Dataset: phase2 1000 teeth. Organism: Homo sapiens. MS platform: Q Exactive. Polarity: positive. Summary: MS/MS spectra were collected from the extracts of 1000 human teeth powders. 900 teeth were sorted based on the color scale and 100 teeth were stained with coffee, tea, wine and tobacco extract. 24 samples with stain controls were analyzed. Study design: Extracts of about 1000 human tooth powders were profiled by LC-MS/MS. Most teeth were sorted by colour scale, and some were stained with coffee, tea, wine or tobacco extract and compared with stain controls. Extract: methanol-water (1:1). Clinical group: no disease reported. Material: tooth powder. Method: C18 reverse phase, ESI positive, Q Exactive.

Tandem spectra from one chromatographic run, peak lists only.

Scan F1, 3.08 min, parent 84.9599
++++ (over 60%): 84.9599 | +++ (25 to 60%): 85.0399 | ++ (5 to 25%): 85.0479 / 85.0762 / 85.0844 | + (up to 5%): 85.0649

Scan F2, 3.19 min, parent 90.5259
++++ (over 60%): 79.0182 | +++ (25 to 60%): 88.0232 | + (up to 5%): 75.0728

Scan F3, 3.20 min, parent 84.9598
++++ (over 60%): 84.9599 | +++ (25 to 60%): 85.0398 / 85.0762 | ++ (5 to 25%): 85.0479 | + (up to 5%): 85.0844

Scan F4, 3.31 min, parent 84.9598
++++ (over 60%): 84.9599 / 85.0398 | +++ (25 to 60%): 85.0762 | ++ (5 to 25%): 85.0649 / 85.0842

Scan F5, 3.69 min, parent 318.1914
++++ (over 60%): 301.1647 | +++ (25 to 60%): 127.0755 / 133.0863 / 167.1071 / 213.1125 | ++ (5 to 25%): 88.0395 / 89.0598 / 95.0858 / 123.0807 / 151.0760 / 195.1021 | + (up to 5%): 87.0443 / 141.0913 / 301.1987

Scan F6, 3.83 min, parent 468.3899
++++ (over 60%): 145.1226 | ++ (5 to 25%): 447.3474 | + (up to 5%): 113.0602 / 135.0810 / 136.0842 / 179.1067 / 180.1102 / 224.1366 / 251.1741 / 321.1783 / 382.1953 / 407.2146 / 448.3514

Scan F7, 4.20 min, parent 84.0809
++++ (over 60%): 84.0446 | +++ (25 to 60%): 84.0810

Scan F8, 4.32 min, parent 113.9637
++++ (over 60%): 90.9478 | +++ (25 to 60%): 86.0602 / 108.9583 / 113.9639 | ++ (5 to 25%): 91.0013 / 91.0578 / 97.0284 | + (up to 5%): 79.0545 / 96.0446 / 96.0807 / 97.0649 / 100.0057

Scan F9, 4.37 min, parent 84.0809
++++ (over 60%): 84.0446 / 84.0810

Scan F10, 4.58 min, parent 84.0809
++++ (over 60%): 84.0446 | +++ (25 to 60%): 84.0810 | ++ (5 to 25%): 84.0555

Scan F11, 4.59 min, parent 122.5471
++++ (over 60%): 79.0182 | +++ (25 to 60%): 88.0233

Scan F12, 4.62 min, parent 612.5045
++++ (over 60%): 145.1224 | ++ (5 to 25%): 447.3473 | + (up to 5%): 113.0595 / 448.3505 / 526.3153

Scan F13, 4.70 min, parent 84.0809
++++ (over 60%): 84.0446 | +++ (25 to 60%): 84.0810 | ++ (5 to 25%): 84.0557

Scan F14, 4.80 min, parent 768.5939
++++ (over 60%): 145.1225 / 298.2164 | +++ (25 to 60%): 283.2014 / 301.2120 | ++ (5 to 25%): 91.0755 / 185.1650 / 257.2223 / 373.2693 / 445.3273 / 447.3466 / 563.4623 | + (up to 5%): 168.1385 / 172.0755 / 448.3512

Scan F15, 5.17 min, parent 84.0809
++++ (over 60%): 84.0446 | +++ (25 to 60%): 84.0809

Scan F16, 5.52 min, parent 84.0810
++++ (over 60%): 84.0447 | +++ (25 to 60%): 84.0811

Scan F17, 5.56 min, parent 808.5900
++++ (over 60%): 113.0598 | +++ (25 to 60%): 145.1225 / 413.2651 | ++ (5 to 25%): 283.2012 | + (up to 5%): 255.1696 / 447.3452

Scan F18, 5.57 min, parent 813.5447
++++ (over 60%): 813.5458 | ++ (5 to 25%): 113.0599 / 727.5141 | + (up to 5%): 109.1002 / 115.0427 / 213.1976 / 359.3270 / 596.0172

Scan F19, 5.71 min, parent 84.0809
++++ (over 60%): 84.0810 | + (up to 5%): 82.2955

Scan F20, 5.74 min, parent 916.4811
++++ (over 60%): 113.0598 / 143.0705 | +++ (25 to 60%): 173.0963 / 213.1237 | ++ (5 to 25%): 191.1067 / 219.1232 / 259.1330 / 277.1434 / 305.1533 / 495.2383 | + (up to 5%): 87.0441 / 135.0805 / 209.1174 / 725.3671

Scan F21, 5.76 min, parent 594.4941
++++ (over 60%): 127.1119 | ++ (5 to 25%): 113.0597 / 145.1227

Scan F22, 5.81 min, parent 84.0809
++++ (over 60%): 84.0446 | +++ (25 to 60%): 84.0810

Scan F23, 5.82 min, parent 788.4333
++++ (over 60%): 113.0598 | +++ (25 to 60%): 213.1236 | ++ (5 to 25%): 179.1069 / 219.1231 / 247.1332 / 553.2910 / 597.3185 | + (up to 5%): 385.2019

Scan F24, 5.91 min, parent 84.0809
++++ (over 60%): 84.0446 | +++ (25 to 60%): 84.0810

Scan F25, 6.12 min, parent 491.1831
++++ (over 60%): 491.1801 | ++ (5 to 25%): 113.0599 / 211.0943 | + (up to 5%): 85.0913 / 99.0553 / 142.9268 / 229.2275 / 274.0926 / 276.1023

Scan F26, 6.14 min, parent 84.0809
++++ (over 60%): 84.0447 | +++ (25 to 60%): 84.0810 | ++ (5 to 25%): 84.0560 / 84.0640

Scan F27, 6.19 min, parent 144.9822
++++ (over 60%): 121.9663 | +++ (25 to 60%): 100.1122 | ++ (5 to 25%): 103.9556 / 144.9823

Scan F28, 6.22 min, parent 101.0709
++++ (over 60%): 101.0711 | + (up to 5%): 81.9516 / 84.9152

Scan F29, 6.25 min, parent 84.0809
++++ (over 60%): 84.0446 | +++ (25 to 60%): 84.0810 | ++ (5 to 25%): 84.0558

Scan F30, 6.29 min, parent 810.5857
++++ (over 60%): 147.1182 | +++ (25 to 60%): 113.0598 | ++ (5 to 25%): 413.2650 | + (up to 5%): 283.2013

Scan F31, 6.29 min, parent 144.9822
++++ (over 60%): 121.9663 | ++ (5 to 25%): 100.1122 / 103.9557 / 144.9823

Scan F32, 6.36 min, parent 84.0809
++++ (over 60%): 84.0810 | + (up to 5%): 80.0666

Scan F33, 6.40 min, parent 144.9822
++++ (over 60%): 121.9663 | ++ (5 to 25%): 100.1122 / 103.9556 / 144.9823

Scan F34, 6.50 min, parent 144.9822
++++ (over 60%): 121.9663 | ++ (5 to 25%): 100.1122 / 103.9557 / 144.9823

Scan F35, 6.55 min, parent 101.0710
++++ (over 60%): 101.0712 | + (up to 5%): 84.0708

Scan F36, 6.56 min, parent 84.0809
++++ (over 60%): 84.0446 / 84.0809 | +++ (25 to 60%): 84.0560 | ++ (5 to 25%): 84.0640

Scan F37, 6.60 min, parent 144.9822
++++ (over 60%): 121.9663 | ++ (5 to 25%): 100.1122 / 103.9557 / 144.9823

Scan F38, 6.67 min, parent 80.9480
++++ (over 60%): 80.9481 | ++ (5 to 25%): 79.0547

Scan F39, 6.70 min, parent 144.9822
++++ (over 60%): 121.9663 | ++ (5 to 25%): 100.1122 / 103.9556 / 144.9823

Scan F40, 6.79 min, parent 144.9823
++++ (over 60%): 121.9663 | ++ (5 to 25%): 100.1122 / 103.9557 / 144.9823

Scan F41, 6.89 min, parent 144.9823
++++ (over 60%): 121.9663 | ++ (5 to 25%): 100.1122 / 103.9557 / 144.9823

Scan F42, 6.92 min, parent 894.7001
++++ (over 60%): 301.2122 | +++ (25 to 60%): 185.1651 | ++ (5 to 25%): 91.0755 / 145.1225 / 257.2226 / 283.2017 / 373.2703 / 445.3279 | + (up to 5%): 142.1593 / 168.1385 / 229.1551 / 517.3856 / 589.4430 / 661.5015

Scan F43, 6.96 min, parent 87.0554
++++ (over 60%): 87.0555 | + (up to 5%): 76.3886 / 78.2309

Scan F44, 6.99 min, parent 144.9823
++++ (over 60%): 121.9663 | ++ (5 to 25%): 100.1122 / 103.9557 / 144.9823

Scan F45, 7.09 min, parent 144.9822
++++ (over 60%): 121.9663 | ++ (5 to 25%): 100.1122 / 103.9557 / 144.9824

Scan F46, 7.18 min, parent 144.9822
++++ (over 60%): 121.9663 | ++ (5 to 25%): 100.1122 / 103.9557 / 144.9823

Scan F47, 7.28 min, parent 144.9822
++++ (over 60%): 121.9663 | ++ (5 to 25%): 100.1122 / 103.9557 / 144.9823

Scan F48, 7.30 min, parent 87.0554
++++ (over 60%): 87.0555 | + (up to 5%): 80.0265

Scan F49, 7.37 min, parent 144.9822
++++ (over 60%): 121.9663 | ++ (5 to 25%): 100.1122 / 103.9557 / 144.9824

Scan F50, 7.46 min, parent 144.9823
++++ (over 60%): 121.9663 | ++ (5 to 25%): 100.1122 / 103.9557 / 144.9823

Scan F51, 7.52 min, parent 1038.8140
++++ (over 60%): 301.2121 | +++ (25 to 60%): 185.1651 / 257.2222 | ++ (5 to 25%): 91.0755 / 145.1224 / 168.1381 / 283.2011 / 373.2714 / 445.3269 / 517.3868 | + (up to 5%): 142.1593 / 229.1557

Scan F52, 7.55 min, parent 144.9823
++++ (over 60%): 121.9663 | ++ (5 to 25%): 100.1122 / 103.9557 / 144.9824

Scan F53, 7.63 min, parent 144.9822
++++ (over 60%): 121.9664 | ++ (5 to 25%): 100.1122 / 103.9557 / 144.9825

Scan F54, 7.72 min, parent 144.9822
++++ (over 60%): 121.9663 | ++ (5 to 25%): 100.1123 / 103.9557 / 144.9824

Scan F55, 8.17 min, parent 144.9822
++++ (over 60%): 121.9664 | ++ (5 to 25%): 100.1124 / 103.9557 / 144.9826

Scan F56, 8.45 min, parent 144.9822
++++ (over 60%): 121.9663 | ++ (5 to 25%): 100.1122 / 103.9558 / 144.9824

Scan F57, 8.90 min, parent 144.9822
++++ (over 60%): 121.9663 | ++ (5 to 25%): 100.1123 / 103.9557 / 144.9823

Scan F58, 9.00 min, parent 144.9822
++++ (over 60%): 121.9664 | ++ (5 to 25%): 100.1122 / 103.9556 / 144.9823

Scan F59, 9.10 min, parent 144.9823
++++ (over 60%): 121.9664 | ++ (5 to 25%): 100.1123 / 103.9558 / 144.9823

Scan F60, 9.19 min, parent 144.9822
++++ (over 60%): 121.9664 | ++ (5 to 25%): 100.1123 / 103.9557 / 144.9825

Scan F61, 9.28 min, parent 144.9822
++++ (over 60%): 121.9664 | ++ (5 to 25%): 100.1123 / 103.9557 / 144.9825

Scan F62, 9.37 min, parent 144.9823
++++ (over 60%): 121.9663 | ++ (5 to 25%): 100.1123 / 103.9556 / 144.9825

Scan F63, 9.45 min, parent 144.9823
++++ (over 60%): 121.9664 | ++ (5 to 25%): 100.1122 / 103.9557 / 144.9826

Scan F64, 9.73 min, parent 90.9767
++++ (over 60%): 88.0044 | +++ (25 to 60%): 89.0022 | ++ (5 to 25%): 90.9770 | + (up to 5%): 84.9461

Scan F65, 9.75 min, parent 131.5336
++++ (over 60%): 88.0043 | +++ (25 to 60%): 115.9641 | ++ (5 to 25%): 78.9991 / 97.0096 / 111.0203 / 116.9722 | + (up to 5%): 100.0143

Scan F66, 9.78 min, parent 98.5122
++++ (over 60%): 87.0043 | +++ (25 to 60%): 90.9480 | ++ (5 to 25%): 96.0097 | + (up to 5%): 77.9990 / 81.0451 / 82.0289

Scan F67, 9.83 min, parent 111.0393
++++ (over 60%): 88.0044 | +++ (25 to 60%): 87.0043 / 97.0097 | ++ (5 to 25%): 79.0182 | + (up to 5%): 77.9992 / 78.9989 / 83.0607 / 90.9479 / 96.0096 / 99.0141

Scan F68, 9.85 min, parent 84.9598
++++ (over 60%): 84.9600 | ++ (5 to 25%): 85.0400 / 85.0763 | + (up to 5%): 84.9116 / 85.0477 / 85.0843

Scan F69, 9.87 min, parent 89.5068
++++ (over 60%): 87.0042 | ++ (5 to 25%): 77.9991

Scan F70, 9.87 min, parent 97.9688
++++ (over 60%): 87.0043 | +++ (25 to 60%): 90.9479 | ++ (5 to 25%): 77.9990 / 86.0066 / 96.0095
